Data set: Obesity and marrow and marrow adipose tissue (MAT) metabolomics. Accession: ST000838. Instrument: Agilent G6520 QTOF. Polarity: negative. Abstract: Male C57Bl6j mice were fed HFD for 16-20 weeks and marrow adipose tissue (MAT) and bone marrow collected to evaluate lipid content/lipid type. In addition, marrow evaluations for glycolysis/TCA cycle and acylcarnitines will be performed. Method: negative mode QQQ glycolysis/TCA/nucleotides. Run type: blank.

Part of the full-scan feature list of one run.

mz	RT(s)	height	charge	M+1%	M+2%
513.3	1120	8.3e2	-	-	-
505.3	1120	7.5e2	-	-	-
486.3	1120	7.1e2	-	-	-
371.9	1120	6.9e2	-	-	-
499.3	1120	6.1e2	-	-	-
176.0	1120	5.8e2	-	-	-
407.3	1122	1.1e3	1	39	-
249.1	1122	9.8e2	-	-	-
345.1	1122	7.7e2	-	-	-
274.0	1122	6.1e2	-	-	-
154.9	1123	2.6e3	-	-	-
348.9	1123	8.7e2	-	-	-
270.9	1123	7.8e2	-	-	-
517.3	1124	6.8e2	1	49	-
175.0	1125	2.5e3	-	-	-
281.2	1125	1.2e3	-	-	-
445.2	1126	6.2e2	-	-	-
255.2	1135	4.3e3	1	26	-
283.3	1135	4.2e3	1	26	-
128.0	1135	2.1e3	-	-	-
175.0	1135	1.9e3	1	19	-
281.3	1135	9.8e2	-	-	-
207.1	1135	9.4e2	-	-	-
116.1	1135	5.8e2	-	-	-
472.3	1136	6.7e2	-	-	-
257.9	1139	9.4e2	-	-	-
488.3	1140	1.4e3	-	-	-
279.2	1140	7.2e2	-	-	-
175.0	1147	2.2e3	1	18	-
59.0	1152	1.6e3	-	-	-
128.0	1159	2.1e3	-	-	-
128.0	1163	2.0e3	-	-	-
284.3	1163	1.1e3	-	-	-
362.1	1164	2.0e3	-	-	-
257.9	1167	7.1e2	-	-	-
272.9	1168	6.0e2	-	-	-
134.9	1171	1.2e3	-	-	-
270.9	1171	5.9e2	-	-	-
255.2	1172	3.7e3	-	-	-
194.9	1172	9.8e2	-	-	-
260.9	1172	5.7e2	-	-	-
59.0	1181	1.1e3	-	-	-
635.4	1182	7.1e2	-	-	-
128.0	1193	1.6e3	-	-	-
346.9	1194	1.4e3	-	-	-
503.3	1195	1.7e3	-	-	-
281.3	1195	1.3e3	-	-	-
279.2	1195	6.3e2	-	-	-
119.0	1195	6.0e2	-	-	-
257.9	1198	8.3e2	-	-	-
128.0	1202	1.5e3	-	-	-
284.3	1202	1.0e3	-	-	-
275.0	1203	3.7e3	1	11	-
275.0	1208	2.7e3	-	-	-
128.0	1215	1.8e3	-	-	-
134.9	1216	7.3e2	-	-	-
472.2	1216	6.6e2	-	-	-
275.0	1218	9.1e2	-	-	-
742.1	1223	1.9e3	1	41	-
620.0	1224	2.5e3	1	26	-
119.0	1224	9.0e2	-	-	-
128.0	1225	1.6e3	-	-	-
197.0	1228	1.2e3	-	-	-
191.0	1230	1.1e4	1	11	-
373.0	1230	1.8e3	1	25	-
295.0	1230	1.0e3	-	-	-
111.0	1232	1.7e3	-	-	-
197.0	1233	1.5e3	-	-	-
279.2	1233	5.9e2	-	-	-
477.3	1234	5.8e2	-	-	-
197.0	1234	1.0e3	-	-	-
274.1	1234	6.1e2	-	-	-
257.9	1236	7.8e2	-	-	-
59.0	1243	6.9e2	-	-	-
257.9	1244	7.0e2	-	-	-
289.9	1245	1.0e3	-	-	-
473.3	1245	8.0e2	1	51	-
444.2	1246	1.1e3	-	-	-
446.2	1246	6.4e2	-	-	-
257.9	1248	6.2e2	-	-	-
59.0	1254	6.9e2	-	-	-
433.3	1262	1.4e3	1	43	27
464.3	1263	6.4e2	-	-	-
116.1	1268	6.0e2	-	-	-
257.9	1269	7.2e2	-	-	-
461.3	1270	3.7e3	-	-	-
128.0	1280	1.5e3	-	-	-
407.3	1281	1.2e3	1	37	-
504.3	1281	8.9e2	-	-	-
491.3	1287	6.4e2	-	-	-
426.0	1290	2.9e3	1	19	-
257.9	1290	6.3e2	-	-	-
529.3	1293	6.8e2	-	-	-
155.9	1296	5.8e2	-	-	-
531.3	1298	6.1e2	-	-	-
418.2	1299	6.7e2	-	-	-
176.0	1299	5.8e2	-	-	-
419.2	1300	6.2e2	-	-	-
489.3	1304	2.4e3	-	-	-
365.9	1304	1.2e3	-	-	-
128.0	1305	1.2e3	-	-	-
462.3	1306	1.3e3	-	-	-
339.0	1316	3.2e3	-	-	-
433.3	1324	1.4e3	-	-	-
367.9	1324	6.4e2	-	-	-
808.1	1325	9.3e2	-	-	-
403.6	1325	7.3e2	-	-	-
59.0	1328	2.4e3	-	-	-
339.0	1340	6.3e2	-	-	-
442.0	1341	3.8e3	1	19	-
337.9	1341	1.0e3	-	-	-
418.2	1342	6.0e2	-	-	-
59.0	1358	1.4e3	-	-	-
442.0	1363	5.7e2	-	-	-
255.2	1370	2.0e3	-	-	-
635.4	1372	5.7e2	-	-	-
426.0	1374	1.1e3	-	-	-
270.9	1387	6.1e2	-	-	-
136.9	1390	6.4e2	-	-	-
504.3	1399	8.1e2	-	-	-
209.9	1405	8.3e2	-	-	-
433.3	1413	1.1e3	-	-	-
312.9	1421	2.6e3	-	-	-
368.9	1430	6.4e2	-	-	-
255.2	1437	1.6e3	-	-	-
313.9	1437	7.3e2	-	-	-
506.0	1440	2.6e3	-	-	-
136.9	1440	6.8e2	-	-	-
255.2	1441	1.7e3	-	-	-
372.9	1442	9.0e2	-	-	-
155.9	1442	7.4e2	-	-	-
440.9	1452	6.8e2	-	-	-
310.9	1454	4.4e3	-	-	-
314.9	1454	1.0e3	-	-	-
442.9	1455	1.0e3	-	-	-
407.3	1474	6.0e2	-	-	-
258.9	1478	3.5e3	-	-	-
332.9	1478	6.0e2	-	-	-
249.0	1485	7.2e2	-	-	-
336.9	1488	4.8e3	-	-	-
522.0	1488	3.2e3	1	19	-
255.2	1499	1.6e3	-	-	-
578.8	1500	7.9e2	-	-	-
59.0	1504	7.6e2	-	-	-
337.9	1511	1.4e3	-	-	-
235.9	1511	5.8e2	-	-	-
395.9	1512	1.1e3	-	-	-
475.8	1512	9.1e2	-	-	-
255.2	1513	1.7e3	-	-	-
332.9	1519	5.8e2	-	-	-
364.9	1521	4.4e3	-	-	-
536.8	1522	6.2e2	-	-	-
398.9	1529	1.0e3	-	-	-
199.0	1530	1.0e3	-	-	-
476.8	1531	7.3e2	-	-	-
233.1	1532	5.7e2	-	-	-
156.9	1533	6.9e2	-	-	-
260.9	1543	6.5e2	-	-	-
444.9	1545	6.0e2	-	-	-
338.9	1546	1.2e3	-	-	-
414.8	1546	6.0e2	-	-	-
371.9	1547	1.0e3	-	-	-
367.9	1552	5.8e2	-	-	-
174.0	1553	1.8e3	-	-	-
292.9	1554	6.1e3	-	-	-
396.9	1554	4.2e3	-	-	-
430.8	1554	1.0e3	-	-	-
352.9	1555	1.7e3	-	-	-
249.0	1555	8.3e2	-	-	-
330.9	1561	1.1e3	-	-	-
293.9	1562	1.5e3	-	-	-
397.9	1562	1.2e3	-	-	-
232.9	1563	2.3e4	1	17	-
456.8	1564	9.2e2	-	-	-
257.9	1565	9.4e2	-	-	-
366.9	1568	2.5e3	-	-	-
136.9	1568	6.7e2	-	-	-
490.8	1569	9.0e2	-	-	-
534.8	1573	1.6e3	-	-	-
474.8	1574	1.8e3	-	-	-
294.9	1574	1.2e3	-	-	-
594.8	1574	6.5e2	-	-	-
199.0	1574	6.2e2	-	-	-
249.0	1575	1.1e3	-	-	-
335.9	1581	1.5e3	-	-	-
412.8	1582	1.5e3	-	-	-
311.9	1583	1.5e3	-	-	-
535.8	1583	7.4e2	-	-	-
550.8	1592	7.6e2	-	-	-
259.9	1593	9.9e2	-	-	-
234.9	1594	3.2e3	1	13	-
255.2	1594	1.5e3	1	20	-
173.0	1595	1.2e4	-	-	-
154.9	1595	5.0e3	-	-	-
370.9	1595	3.1e3	-	-	-
175.0	1596	1.5e3	-	-	-
255.2	1609	2.4e3	-	-	-
515.3	1610	9.6e2	1	47	-
505.3	1610	8.8e2	-	-	-
231.0	1610	7.1e2	-	-	-
530.3	1611	9.6e2	-	-	-
663.3	1611	7.1e2	1	53	-
447.3	1611	5.9e2	-	-	-
503.3	1612	1.8e3	1	53	-
488.3	1612	1.7e3	-	-	-
513.3	1612	9.1e2	-	-	-
635.4	1612	8.2e2	-	-	-
309.1	1616	6.4e2	-	-	-
367.9	1617	6.6e2	-	-	-
529.3	1618	8.4e2	-	-	-
255.2	1619	3.5e3	-	-	-
407.3	1619	1.5e3	-	-	-
501.3	1619	1.1e3	1	53	-
490.3	1619	1.0e3	-	-	-
331.0	1619	9.9e2	1	36	-
473.3	1619	8.2e2	-	-	-
418.2	1619	7.3e2	-	-	-
313.9	1619	6.4e2	-	-	-
419.2	1619	5.9e2	-	-	-
380.9	1619	5.8e2	-	-	-
444.2	1620	1.3e3	1	35	-
474.3	1620	6.5e2	-	-	-
477.3	1620	6.2e2	-	-	-
381.0	1623	9.5e2	-	-	-
470.3	1624	9.6e2	1	42	-
250.0	1627	9.7e2	-	-	-
517.3	1629	8.7e2	-	-	-
381.0	1630	9.9e2	-	-	-
499.3	1630	7.0e2	-	-	-
279.2	1630	6.6e2	-	-	-
637.3	1630	6.1e2	-	-	-
155.9	1630	6.0e2	-	-	-
249.0	1631	3.2e4	-	-	-
487.3	1631	5.0e3	-	-	-
461.3	1631	4.6e3	1	28	-
489.3	1631	2.7e3	-	-	-
431.0	1631	9.6e2	-	-	-
281.0	1631	9.3e2	-	-	-
531.3	1631	7.5e2	-	-	-
449.3	1631	6.9e2	-	-	-
421.2	1632	2.4e3	-	-	-
227.2	1632	1.0e3	-	-	-
434.3	1632	6.8e2	-	-	-
491.3	1632	6.2e2	-	-	-
265.1	1633	1.4e3	-	-	-
249.1	1633	6.6e2	-	-	-
297.2	1639	1.5e3	-	-	-
241.2	1639	8.1e2	-	-	-
176.0	1639	6.9e2	-	-	-
255.2	1640	9.2e3	1	20	-
433.3	1640	1.8e3	-	-	-
281.2	1640	1.6e3	-	-	-
253.2	1640	8.9e2	-	-	-
257.9	1640	6.8e2	-	-	-
422.2	1640	6.6e2	-	-	-
447.3	1640	6.2e2	-	-	-
119.0	1640	5.8e2	-	-	-
311.2	1641	3.0e3	-	-	-
293.2	1641	1.2e3	-	-	-
231.0	1644	7.9e2	-	-	-
345.1	1644	6.3e2	-	-	-
446.2	1645	7.5e2	-	-	-
312.2	1645	6.5e2	-	-	-
346.9	1646	1.2e3	-	-	-
463.3	1647	1.9e3	-	-	-
325.2	1647	1.9e3	-	-	-
339.2	1647	8.0e2	-	-	-
283.3	1648	6.6e3	1	22	-
290.9	1648	8.4e2	-	-	-
116.1	1648	7.5e2	-	-	-
381.0	1648	5.7e2	-	-	-
59.0	1663	1.2e3	-	-	-
381.0	1663	6.9e2	-	-	-
176.0	1672	5.7e2	-	-	-
381.0	1673	6.9e2	-	-	-
297.1	1673	5.8e2	-	-	-
345.1	1674	6.8e2	-	-	-
419.2	1674	5.8e2	-	-	-
231.0	1680	9.0e2	-	-	-
348.9	1681	8.0e2	-	-	-
381.0	1682	6.4e2	-	-	-
173.0	1683	5.6e3	-	-	-
279.2	1684	9.5e2	-	-	-
59.0	1686	6.6e2	-	-	-
255.2	1692	5.9e3	-	-	-
311.2	1696	1.1e3	-	-	-
59.0	1697	2.1e3	-	-	-
134.9	1698	7.4e2	-	-	-
381.0	1698	6.5e2	-	-	-
248.0	1698	5.8e2	-	-	-
173.0	1702	7.2e3	-	-	-
231.0	1702	6.6e2	-	-	-
116.1	1704	7.7e2	-	-	-
339.0	1708	8.8e2	-	-	-
59.0	1709	7.0e2	-	-	-
345.1	1709	7.0e2	-	-	-
231.0	1711	7.7e2	-	-	-
209.9	1713	8.5e2	-	-	-
231.0	1713	6.7e2	-	-	-
181.0	1715	6.1e2	-	-	-
176.0	1716	7.5e2	-	-	-
131.0	1716	5.8e2	-	-	-
327.0	1717	1.0e3	-	-	-
119.0	1717	9.3e2	-	-	-
270.9	1720	7.2e2	-	-	-
381.0	1721	6.0e2	-	-	-
255.2	1724	6.2e3	-	-	-
231.0	1726	7.0e2	-	-	-
169.0	1727	7.1e2	-	-	-
381.0	1729	5.9e2	-	-	-
255.2	1734	5.7e3	-	-	-
297.1	1735	5.8e2	-	-	-
381.0	1736	6.0e2	-	-	-
486.3	1741	7.0e2	-	-	-
257.9	1742	9.2e2	-	-	-
173.0	1744	6.4e3	-	-	-
339.0	1744	7.4e2	-	-	-
287.9	1747	2.1e3	-	-	-
134.9	1747	8.2e2	-	-	-
169.0	1747	6.0e2	-	-	-
345.1	1755	7.2e2	-	-	-
325.2	1758	8.3e2	-	-	-
381.0	1759	7.1e2	-	-	-
279.2	1759	6.2e2	-	-	-
176.0	1761	7.0e2	-	-	-
433.3	1765	6.8e2	-	-	-
175.0	1767	3.8e3	-	-	-
311.2	1767	1.2e3	-	-	-
381.0	1771	5.8e2	-	-	-
175.0	1776	3.3e3	-	-	-
59.0	1778	9.1e2	-	-	-
173.0	1780	6.1e3	-	-	-
257.9	1780	7.6e2	-	-	-
345.1	1780	7.2e2	-	-	-
274.1	1780	6.0e2	-	-	-
463.3	1782	8.5e2	-	-	-
433.3	1783	6.1e2	-	-	-
297.1	1785	5.7e2	-	-	-
311.2	1786	1.0e3	-	-	-
381.0	1788	6.8e2	-	-	-
134.9	1789	9.3e2	-	-	-
293.2	1790	5.8e2	-	-	-
173.0	1798	4.8e3	-	-	-
381.0	1802	6.5e2	-	-	-
311.2	1807	9.4e2	-	-	-
309.1	1812	6.0e2	-	-	-
169.0	1812	5.8e2	-	-	-
381.0	1819	6.4e2	-	-	-
173.0	1820	4.7e3	-	-	-
173.0	1830	4.4e3	-	-	-
255.2	1836	4.7e3	-	-	-
175.0	1836	3.7e3	-	-	-
134.9	1838	1.1e3	-	-	-
339.0	1847	7.5e2	-	-	-
311.2	1853	6.9e2	-	-	-
173.0	1855	4.7e3	-	-	-
281.2	1858	9.9e2	-	-	-
311.2	1864	7.4e2	-	-	-
175.0	1866	3.5e3	-	-	-
233.1	1867	6.8e2	-	-	-
274.1	1869	6.7e2	-	-	-
248.0	1872	6.0e2	-	-	-
281.2	1873	1.2e3	1	27	-
169.0	1873	8.0e2	-	-	-
339.0	1874	7.5e2	-	-	-
173.0	1876	5.6e3	-	-	-
397.9	1878	5.8e2	-	-	-
281.2	1888	8.4e2	-	-	-
311.2	1900	6.7e2	-	-	-
181.0	1901	6.5e2	-	-	-
175.0	1906	3.8e3	-	-	-
173.0	1907	3.5e3	-	-	-
253.2	1914	6.5e2	-	-	-
279.2	1917	7.4e2	-	-	-
250.0	1920	1.4e3	-	-	-
311.2	1921	7.9e2	-	-	-
173.0	1925	3.9e3	-	-	-
175.0	1931	4.1e3	-	-	-
339.0	1937	6.2e2	-	-	-
281.2	1939	1.1e3	-	-	-
311.2	1941	6.8e2	-	-	-
255.2	1945	5.0e3	-	-	-
175.0	1945	3.7e3	-	-	-
261.0	1945	6.1e2	-	-	-
281.2	1951	9.2e2	-	-	-
339.0	1951	6.1e2	-	-	-
281.2	1956	1.0e3	-	-	-
175.0	1958	3.7e3	-	-	-
281.2	1960	1.1e3	-	-	-
136.9	1961	6.3e2	-	-	-
169.0	1966	7.7e2	-	-	-
248.0	1969	5.8e2	-	-	-
173.0	1970	3.7e3	-	-	-
281.2	1971	1.0e3	-	-	-
241.2	1975	6.6e2	-	-	-
281.2	1976	1.1e3	-	-	-
175.0	1981	4.2e3	-	-	-
311.2	1981	7.0e2	-	-	-
281.2	1985	1.1e3	-	-	-
311.2	1986	6.4e2	-	-	-
